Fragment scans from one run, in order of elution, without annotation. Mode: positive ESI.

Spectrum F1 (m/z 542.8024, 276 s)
Ion m/z, intensity
110.080, 37.4
111.042, 46.5
120.081, 76.4
129.102, 66.3
131.073, 41.5
133.087, 85.8
136.077, 51.6
155.070, 71.1
166.087, 44.3
169.134, 43.1
177.112, 54.4
185.164, 43.1
187.108, 36.1
213.166, 37.7
217.105, 59.4
229.154, 87.1
243.122, 55.0
248.106, 36.5
261.132, 56.3
270.129, 35.8
279.177, 38.1
285.157, 35.5
305.153, 48.7
328.219, 66.3
349.182, 89.9
353.186, 38.1
393.210, 75.8
394.212, 42.8
410.195, 53.4
415.192, 37.4
433.195, 38.1
435.223, 37.4
437.235, 100.0
477.231, 43.1
481.268, 40.5
520.258, 80.5

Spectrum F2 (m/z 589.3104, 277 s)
Ion m/z, intensity
120.081, 19.4
136.077, 14.9
141.102, 12.1
173.082, 9.7
186.085, 11.5
187.109, 8.7
197.131, 9.6
201.121, 17.8
211.144, 11.3
213.084, 12.0
217.104, 8.7
229.153, 28.1
230.149, 11.9
233.159, 14.6
261.140, 19.2
262.124, 9.2
263.135, 18.5
272.177, 10.2
277.189, 10.0
287.151, 14.7
295.201, 10.3
305.149, 9.4
349.181, 9.2
362.181, 11.1
393.206, 9.3
394.218, 12.3
418.195, 11.4
424.659, 11.9
432.192, 9.8
523.283, 10.3
542.775, 9.5
586.290, 33.8
586.348, 12.8
586.806, 31.8
587.298, 12.0
589.311, 100.0

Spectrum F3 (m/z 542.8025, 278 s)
Ion m/z, intensity
99.044, 30.5
111.047, 36.7
120.079, 100.0
129.104, 46.4
133.085, 95.3
136.076, 37.0
157.098, 33.4
169.131, 42.9
173.076, 61.5
173.127, 45.3
185.165, 39.9
187.078, 34.0
187.145, 53.6
199.098, 44.7
199.181, 34.3
200.141, 43.2
202.114, 37.3
213.157, 38.5
215.141, 48.8
217.104, 71.0
228.137, 33.1
229.154, 39.6
261.129, 39.1
287.143, 35.5
305.155, 37.9
327.128, 32.0
345.168, 36.1
349.180, 37.0
350.134, 33.4
393.208, 39.3
394.213, 33.4
437.236, 65.1
481.268, 62.7
482.206, 36.4
520.263, 34.3
520.769, 35.5

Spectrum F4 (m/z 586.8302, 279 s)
Ion m/z, intensity
107.050, 29.6
120.080, 85.2
129.102, 50.7
133.087, 100.0
144.098, 29.9
155.069, 41.9
163.041, 31.7
173.127, 39.1
175.087, 30.3
185.164, 38.7
187.143, 44.0
199.070, 30.3
199.176, 35.6
201.126, 40.5
210.112, 39.4
215.140, 35.9
217.101, 31.0
229.152, 29.9
240.136, 40.5
242.151, 31.0
253.093, 36.3
261.131, 72.9
263.138, 29.9
278.072, 29.2
283.091, 39.4
305.157, 58.1
313.152, 35.2
349.179, 72.2
350.185, 55.6
356.205, 37.0
393.204, 33.8
424.475, 31.0
437.235, 86.6
438.239, 70.1
481.265, 32.0
511.250, 42.6

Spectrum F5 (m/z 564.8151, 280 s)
Ion m/z, intensity
111.046, 35.5
129.101, 33.5
133.085, 100.0
134.097, 40.4
136.075, 69.2
137.059, 63.7
137.082, 27.4
141.104, 29.6
144.079, 33.0
155.073, 53.2
177.110, 89.5
187.073, 31.8
195.124, 28.8
199.099, 33.8
199.213, 27.4
201.122, 27.1
207.108, 45.4
215.107, 29.1
215.137, 42.9
231.119, 33.2
243.120, 31.6
261.131, 32.7
279.135, 29.4
287.149, 43.8
304.136, 29.6
304.174, 36.6
305.154, 49.3
305.176, 27.4
321.127, 29.9
344.172, 27.1
349.182, 67.0
393.205, 91.2
437.229, 38.2
533.271, 32.1
542.281, 59.3
542.782, 46.8

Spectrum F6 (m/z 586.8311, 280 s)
Ion m/z, intensity
120.083, 65.7
133.085, 100.0
155.069, 32.5
162.090, 36.5
170.065, 37.9
177.113, 61.8
201.123, 35.0
209.061, 31.8
210.111, 49.5
217.110, 39.7
235.109, 39.7
239.151, 44.4
251.075, 30.0
252.093, 30.0
261.131, 43.0
277.098, 33.9
297.113, 40.8
297.145, 41.2
305.154, 81.6
305.194, 33.2
315.143, 36.8
349.181, 50.9
357.216, 42.6
358.172, 39.7
360.233, 36.5
367.101, 35.4
393.206, 33.6
401.194, 36.8
437.237, 77.3
437.307, 30.3
459.134, 33.9
479.245, 37.2
481.268, 40.4
554.238, 31.8
564.286, 48.0
564.797, 31.4

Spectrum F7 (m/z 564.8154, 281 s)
Ion m/z, intensity
99.044, 29.7
111.045, 31.5
120.083, 29.5
133.087, 60.2
144.074, 31.8
155.072, 27.4
159.088, 38.7
177.113, 50.0
187.109, 32.6
188.071, 29.2
201.122, 29.0
217.106, 53.3
221.138, 28.2
222.132, 27.7
229.115, 30.8
233.074, 34.6
239.146, 28.2
243.117, 36.9
243.170, 29.0
244.122, 28.2
261.125, 61.0
287.147, 35.9
305.154, 86.1
349.183, 100.0
350.186, 38.2
365.155, 38.7
371.155, 53.8
393.207, 99.2
402.692, 31.3
435.217, 32.6
437.236, 53.1
481.268, 28.7
542.272, 55.6
542.766, 34.9
543.297, 28.5
562.347, 31.8

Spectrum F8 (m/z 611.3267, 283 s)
Ion m/z, intensity
120.082, 5.9
129.104, 5.2
133.086, 11.1
136.074, 13.3
137.060, 9.4
146.091, 6.3
159.095, 5.2
173.128, 6.5
199.098, 6.3
203.101, 7.9
217.111, 10.2
217.132, 5.2
233.168, 6.4
236.122, 6.7
261.131, 10.0
262.134, 6.1
263.132, 5.4
278.092, 5.6
305.154, 7.0
321.152, 7.0
344.175, 5.4
349.186, 16.5
373.047, 6.1
389.169, 5.6
393.202, 12.6
437.235, 8.6
438.249, 6.6
454.138, 7.5
481.262, 6.4
511.186, 5.7
564.273, 5.3
608.318, 26.9
608.813, 12.9
609.315, 17.4
609.823, 8.1
611.325, 100.0

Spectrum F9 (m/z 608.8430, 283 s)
Ion m/z, intensity
120.082, 52.6
129.099, 51.3
133.084, 100.0
136.074, 40.5
155.076, 92.2
157.095, 50.4
182.083, 47.8
183.075, 33.6
187.076, 34.9
192.026, 36.2
195.126, 49.1
229.150, 43.5
233.160, 68.1
261.137, 86.2
277.090, 46.6
295.132, 36.2
299.130, 33.6
301.076, 40.5
305.158, 45.7
316.182, 43.5
318.106, 34.9
321.145, 34.9
332.714, 37.1
342.213, 33.6
345.181, 41.8
349.176, 50.4
350.187, 35.8
393.211, 87.1
394.212, 59.5
419.213, 35.3
429.206, 33.6
433.152, 46.1
437.234, 52.2
553.560, 33.6
586.295, 40.9
591.385, 35.8

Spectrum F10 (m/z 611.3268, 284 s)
Ion m/z, intensity
120.079, 18.8
129.101, 9.9
133.083, 15.4
136.079, 10.6
155.072, 13.2
171.107, 9.7
177.111, 14.3
180.097, 10.1
211.113, 9.0
215.142, 9.3
217.108, 10.9
225.159, 10.4
261.126, 13.1
283.178, 13.5
287.144, 11.7
305.159, 15.7
331.106, 9.8
331.186, 9.0
339.182, 12.9
349.187, 10.6
361.146, 9.5
374.208, 9.3
384.150, 9.8
387.147, 12.3
393.215, 15.4
412.177, 10.5
437.231, 20.8
439.192, 10.0
481.270, 10.0
501.223, 10.8
586.297, 9.0
608.317, 32.4
608.813, 40.2
609.259, 13.0
609.313, 19.5
611.323, 100.0

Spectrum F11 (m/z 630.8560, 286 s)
Ion m/z, intensity
120.086, 45.7
129.102, 39.3
133.084, 81.8
137.061, 53.2
156.079, 42.1
164.074, 36.5
170.058, 38.1
171.113, 36.5
177.112, 38.9
185.125, 38.1
187.108, 44.4
200.143, 72.2
201.139, 36.9
228.134, 99.2
233.074, 36.5
258.160, 100.0
261.133, 39.7
263.108, 48.8
286.159, 51.2
291.139, 38.1
305.158, 50.4
306.163, 44.4
321.121, 55.6
349.181, 99.2
350.182, 38.1
361.169, 42.5
393.203, 58.7
394.217, 41.3
400.196, 52.8
437.234, 72.6
467.225, 36.5
482.251, 36.1
608.807, 71.0
610.323, 39.3
611.842, 37.7
629.335, 51.2

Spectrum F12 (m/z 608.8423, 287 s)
Ion m/z, intensity
99.045, 39.9
100.051, 44.4
111.047, 38.8
113.060, 35.7
129.105, 33.9
131.069, 37.8
133.086, 85.6
134.090, 37.1
150.057, 39.2
155.069, 39.2
175.116, 33.9
177.113, 83.9
195.120, 32.2
199.100, 53.8
212.070, 40.2
216.146, 34.3
217.109, 100.0
226.117, 43.4
243.129, 32.2
261.134, 50.0
262.126, 33.6
287.150, 48.6
305.154, 89.2
321.128, 37.8
343.162, 48.6
344.168, 41.3
345.176, 39.9
349.179, 49.3
349.215, 47.5
350.176, 42.6
393.209, 56.6
431.078, 31.8
437.236, 91.9
565.306, 35.7
586.289, 37.4
586.810, 57.4

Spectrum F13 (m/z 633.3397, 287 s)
Ion m/z, intensity
110.071, 9.3
120.083, 13.5
129.102, 11.7
133.088, 12.7
136.043, 7.0
136.078, 8.0
137.059, 8.6
148.076, 6.5
159.089, 8.0
166.087, 7.3
177.110, 9.5
200.139, 7.3
215.134, 11.3
240.135, 7.3
261.129, 15.3
287.149, 9.7
305.155, 9.6
306.143, 9.0
316.124, 6.9
334.176, 6.6
335.144, 6.5
357.190, 8.2
364.994, 6.7
393.201, 8.1
422.156, 8.5
437.232, 6.9
476.177, 9.4
481.259, 9.6
482.265, 7.8
521.225, 6.7
525.283, 10.3
630.328, 24.4
630.826, 25.3
631.325, 8.3
631.825, 6.6
633.339, 100.0

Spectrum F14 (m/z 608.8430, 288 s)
Ion m/z, intensity
111.042, 38.6
120.081, 36.5
133.086, 90.8
136.075, 42.8
155.074, 46.7
173.076, 43.5
177.112, 100.0
181.085, 40.7
217.103, 46.7
219.075, 37.2
229.153, 38.9
233.173, 42.1
257.121, 36.5
261.132, 77.9
277.103, 47.7
283.168, 47.4
287.146, 61.4
330.141, 34.7
343.168, 61.0
344.168, 69.1
345.178, 47.4
349.176, 73.0
393.208, 62.1
409.149, 43.1
437.240, 88.8
439.239, 35.4
468.254, 40.4
470.270, 44.2
481.262, 38.9
486.256, 53.0
511.262, 35.4
525.270, 36.8
526.280, 37.2
565.288, 38.6
586.298, 37.9
586.811, 40.7

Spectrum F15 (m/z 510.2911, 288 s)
Ion m/z, intensity
120.081, 100.0
121.085, 10.6
129.102, 31.7
136.074, 10.7
137.059, 13.5
140.021, 10.4
160.095, 10.3
171.111, 12.6
173.130, 26.6
183.157, 14.0
192.114, 10.3
193.094, 10.4
198.125, 12.9
201.122, 58.8
207.111, 11.1
209.125, 13.4
216.134, 17.5
217.139, 13.3
226.124, 12.3
229.123, 11.1
229.152, 38.1
235.110, 14.6
255.099, 11.9
270.082, 10.3
293.227, 10.7
299.108, 11.1
316.149, 17.1
324.158, 11.0
330.180, 11.5
415.201, 11.9
422.156, 11.1
425.167, 11.5
440.221, 12.7
453.211, 11.2
472.761, 10.4
494.158, 11.9

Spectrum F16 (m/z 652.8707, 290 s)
Ion m/z, intensity
120.082, 29.6
129.100, 21.0
140.014, 20.2
177.111, 42.0
194.085, 19.0
199.092, 26.4
205.096, 20.5
207.104, 26.4
211.104, 20.5
215.139, 21.7
217.104, 30.9
228.133, 25.4
229.153, 36.8
231.066, 31.1
236.076, 19.0
243.115, 22.2
258.157, 22.7
261.133, 20.2
263.110, 25.7
277.093, 33.1
289.166, 23.2
293.152, 24.7
305.157, 92.1
311.133, 24.2
328.172, 21.2
329.264, 20.0
334.733, 23.2
349.182, 33.1
359.185, 33.6
393.205, 40.0
415.258, 31.8
437.235, 100.0
465.211, 19.3
481.261, 29.1
611.326, 27.9
616.241, 22.0

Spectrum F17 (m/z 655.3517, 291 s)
Ion m/z, intensity
120.079, 8.6
121.083, 8.2
130.068, 7.4
133.085, 9.9
136.078, 13.0
155.086, 8.3
157.097, 8.7
172.080, 6.9
173.084, 8.2
175.091, 7.2
177.111, 14.3
197.127, 7.7
210.111, 7.7
229.157, 8.4
230.157, 8.4
252.073, 6.7
253.068, 6.8
261.130, 11.7
284.124, 8.7
287.146, 7.4
300.193, 7.4
305.155, 11.4
349.179, 6.9
355.221, 7.1
393.204, 8.6
437.233, 8.7
481.258, 7.8
482.264, 11.6
484.319, 6.6
503.239, 6.8
630.834, 6.9
652.347, 20.9
652.428, 6.8
652.844, 12.5
653.339, 18.9
655.349, 100.0

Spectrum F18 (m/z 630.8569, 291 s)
Ion m/z, intensity
99.046, 21.3
113.064, 18.1
120.082, 20.2
131.069, 34.4
133.089, 43.1
151.042, 17.9
155.072, 18.9
159.086, 19.8
166.095, 23.6
187.105, 20.6
187.145, 62.1
198.127, 29.4
201.120, 21.3
209.116, 16.9
215.132, 23.3
217.103, 39.0
226.117, 55.0
229.155, 100.0
230.155, 21.0
261.134, 50.6
263.141, 19.6
300.194, 26.4
305.154, 20.6
327.161, 17.1
331.171, 27.5
387.181, 21.1
431.196, 18.9
437.234, 52.5
446.182, 19.6
468.239, 20.8
476.218, 17.9
491.198, 18.5
502.211, 22.3
575.307, 16.9
578.245, 18.6
598.712, 16.9

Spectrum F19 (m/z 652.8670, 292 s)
Ion m/z, intensity
107.049, 38.2
111.045, 45.6
133.085, 66.2
151.101, 37.7
155.070, 37.3
166.092, 37.7
173.093, 43.6
177.112, 42.6
182.102, 37.7
211.149, 41.2
215.137, 44.6
217.097, 41.2
221.132, 42.6
228.131, 47.1
229.153, 71.6
247.118, 55.9
257.129, 38.2
273.178, 50.0
279.061, 39.7
283.184, 43.6
286.150, 39.7
305.160, 41.2
326.172, 44.6
327.118, 54.4
327.205, 46.6
345.119, 44.1
373.186, 50.0
393.203, 44.1
426.168, 39.2
437.234, 100.0
438.235, 66.7
474.148, 37.3
481.260, 73.0
482.257, 44.1
484.255, 58.3
485.243, 51.0

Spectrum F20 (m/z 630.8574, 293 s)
Ion m/z, intensity
110.070, 28.7
130.062, 30.0
133.084, 75.1
141.100, 54.8
151.039, 28.7
173.131, 31.0
177.111, 69.3
187.142, 31.3
200.098, 36.4
201.122, 32.6
215.138, 29.3
216.108, 32.6
221.132, 34.5
226.125, 39.3
227.104, 28.7
229.153, 70.0
230.160, 30.3
243.122, 38.4
255.128, 32.9
261.132, 45.2
271.127, 31.0
281.080, 32.6
305.159, 71.3
331.177, 39.7
349.181, 50.3
393.212, 32.9
415.258, 27.7
419.224, 36.1
429.203, 31.6
437.236, 100.0
463.254, 36.1
474.202, 27.7
500.725, 27.7
608.810, 27.7
609.312, 30.0
628.888, 27.4

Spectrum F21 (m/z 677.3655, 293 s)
Ion m/z, intensity
95.045, 6.8
120.080, 6.5
136.079, 6.0
138.092, 5.9
155.071, 7.4
156.077, 6.5
183.156, 7.4
199.102, 7.9
201.122, 6.4
207.061, 7.1
217.088, 8.2
217.113, 5.8
229.150, 12.8
233.164, 9.0
241.149, 6.5
263.107, 6.8
271.091, 7.2
291.173, 7.9
305.151, 6.0
341.176, 6.9
347.185, 6.1
350.140, 8.3
362.174, 7.5
375.182, 6.7
393.216, 7.3
434.200, 6.0
437.236, 12.3
439.245, 5.8
461.233, 6.3
481.265, 6.0
525.283, 7.4
611.821, 6.0
674.353, 29.4
674.863, 15.8
675.360, 17.4
677.361, 100.0

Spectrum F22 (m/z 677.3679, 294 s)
Ion m/z, intensity
120.081, 8.1
129.101, 14.2
133.090, 16.0
137.063, 9.0
166.083, 7.2
180.109, 9.2
181.053, 6.5
199.100, 8.8
201.133, 9.0
207.116, 10.5
215.145, 6.8
229.151, 6.4
235.109, 14.8
287.150, 7.5
300.164, 7.5
305.158, 14.8
321.150, 6.9
348.678, 6.4
349.192, 11.1
350.139, 16.8
377.214, 10.1
384.113, 6.5
389.171, 7.5
393.203, 13.6
394.205, 8.7
465.186, 7.8
481.261, 9.7
525.297, 6.5
549.287, 6.5
609.308, 6.5
611.328, 7.2
611.823, 8.5
674.357, 12.3
674.855, 21.5
675.363, 14.5
677.368, 100.0

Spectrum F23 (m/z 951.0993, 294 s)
Ion m/z, intensity
102.058, 30.4
110.073, 41.4
115.050, 28.4
121.028, 19.9
126.090, 19.4
132.106, 25.3
138.053, 25.6
157.059, 52.4
158.065, 28.4
174.085, 68.3
184.072, 24.0
202.082, 100.0
204.089, 30.7
216.113, 19.4
217.086, 20.5
233.166, 21.5
247.127, 33.3
302.188, 27.6
310.103, 21.5
314.100, 42.7
331.130, 41.7
337.157, 25.8
346.119, 25.1
372.172, 23.8
373.180, 22.3
376.196, 22.0
384.209, 37.6
390.202, 24.8
460.170, 54.7
574.270, 29.7
606.947, 21.0
630.321, 21.0
720.305, 19.7
755.761, 21.2
876.914, 20.7
885.074, 19.7

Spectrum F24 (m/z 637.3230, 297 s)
Ion m/z, intensity
120.081, 4.9
166.050, 4.1
271.141, 5.9
279.134, 5.4
343.165, 41.2
344.172, 100.0
345.177, 25.8
469.259, 18.1
470.261, 8.5
510.220, 4.5
512.238, 17.3
513.242, 6.1
637.325, 30.7

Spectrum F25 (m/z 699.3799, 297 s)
Ion m/z, intensity
113.072, 8.5
120.080, 9.9
133.085, 19.3
156.078, 12.3
159.100, 9.5
177.109, 12.2
199.106, 8.6
200.141, 12.2
215.140, 11.7
217.104, 10.4
227.175, 8.7
229.152, 9.9
255.125, 10.3
305.154, 12.9
322.141, 11.2
345.414, 10.6
366.176, 9.9
367.193, 9.1
393.146, 11.3
393.217, 15.0
398.138, 9.7
438.250, 11.0
465.799, 9.2
481.261, 12.8
496.158, 9.4
501.243, 8.9
522.143, 9.5
525.291, 14.6
569.308, 9.3
586.783, 9.1
661.589, 8.7
674.343, 8.9
696.278, 10.1
696.361, 16.7
696.877, 20.6
699.376, 100.0

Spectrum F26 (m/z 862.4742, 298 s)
Ion m/z, intensity
131.094, 8.7
133.087, 23.0
138.057, 9.6
174.049, 9.1
199.096, 9.4
229.155, 16.6
261.131, 37.2
263.148, 13.9
305.153, 10.7
321.117, 12.2
327.188, 12.1
331.169, 13.0
349.185, 14.6
357.197, 12.6
362.163, 9.6
375.188, 12.5
393.201, 10.7
425.090, 9.8
466.142, 13.1
505.924, 9.1
514.270, 9.2
591.927, 8.7
595.923, 8.9
607.940, 9.8
609.097, 9.8
614.643, 8.7
645.663, 9.1
688.333, 9.8
710.088, 8.7
737.963, 9.1
859.464, 19.5
859.958, 36.8
860.123, 9.2
860.461, 28.8
860.961, 20.4
862.479, 100.0

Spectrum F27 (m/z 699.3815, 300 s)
Ion m/z, intensity
121.068, 6.1
130.067, 12.0
133.088, 16.0
155.071, 7.7
169.133, 7.0
177.107, 12.0
183.147, 7.5
199.098, 8.3
201.121, 11.1
213.046, 9.6
215.135, 12.7
217.128, 7.7
223.117, 7.0
228.134, 7.0
229.154, 10.0
261.129, 7.9
264.221, 6.4
268.148, 6.8
279.167, 6.2
330.208, 7.6
349.173, 7.0
357.181, 7.2
372.099, 8.6
393.211, 7.8
481.257, 9.1
482.120, 6.1
502.095, 6.1
505.108, 6.5
509.206, 6.2
521.202, 8.8
582.807, 7.5
587.260, 6.5
696.376, 12.0
696.868, 14.3
697.367, 10.5
699.375, 100.0

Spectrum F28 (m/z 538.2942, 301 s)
Ion m/z, intensity
116.055, 13.7
120.081, 32.0
129.100, 28.8
131.052, 20.7
132.102, 15.8
133.088, 15.0
139.030, 18.0
144.075, 26.5
160.083, 14.8
167.076, 13.7
177.106, 20.1
183.113, 13.9
201.126, 18.0
205.098, 16.5
215.139, 26.5
217.098, 15.0
223.144, 28.2
228.122, 13.9
229.091, 13.7
240.129, 20.3
241.074, 17.7
241.113, 14.8
242.096, 15.4
245.097, 16.7
251.117, 14.3
259.099, 17.7
266.152, 17.5
288.088, 15.2
316.060, 15.6
327.653, 14.1
374.207, 15.2
380.028, 15.4
433.172, 17.9
536.157, 14.1
536.288, 14.3
538.292, 100.0

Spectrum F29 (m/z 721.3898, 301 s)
Ion m/z, intensity
120.080, 26.1
129.103, 19.5
133.085, 37.9
157.089, 12.8
159.090, 16.5
162.055, 13.6
177.109, 14.1
183.151, 14.4
185.169, 11.8
195.112, 26.4
203.137, 12.6
212.140, 14.6
229.158, 14.1
230.164, 12.3
237.137, 12.2
249.163, 14.9
283.168, 26.4
292.087, 13.3
301.105, 16.8
317.166, 16.8
343.185, 12.0
375.203, 12.5
389.257, 14.2
393.194, 18.9
443.240, 15.4
481.266, 20.0
520.191, 13.0
547.246, 13.8
653.346, 12.2
672.415, 13.1
705.388, 12.0
714.909, 12.0
718.381, 12.8
718.885, 17.6
719.385, 26.4
721.391, 100.0

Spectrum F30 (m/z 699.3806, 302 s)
Ion m/z, intensity
117.089, 15.5
129.100, 11.7
131.078, 10.0
133.089, 17.3
156.079, 9.1
159.088, 13.1
177.112, 19.8
181.045, 12.0
198.058, 10.5
205.094, 14.7
210.107, 10.8
219.133, 9.8
228.109, 12.0
261.131, 9.5
270.125, 12.3
279.134, 13.4
282.130, 9.4
287.146, 11.1
305.157, 16.9
319.160, 13.3
331.172, 14.9
343.231, 9.1
345.129, 12.8
348.234, 12.3
357.189, 9.7
367.150, 9.9
393.217, 13.4
441.197, 9.3
459.192, 9.5
463.246, 10.7
525.282, 11.6
547.271, 9.6
696.365, 22.1
696.870, 11.2
697.870, 9.7
699.374, 100.0

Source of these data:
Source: Homo sapiens
Mass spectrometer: maXis
Study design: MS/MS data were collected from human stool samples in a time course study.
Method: maXis instrument, MS/MS
Material: stool
Project: Human Stool Study from Human Stool
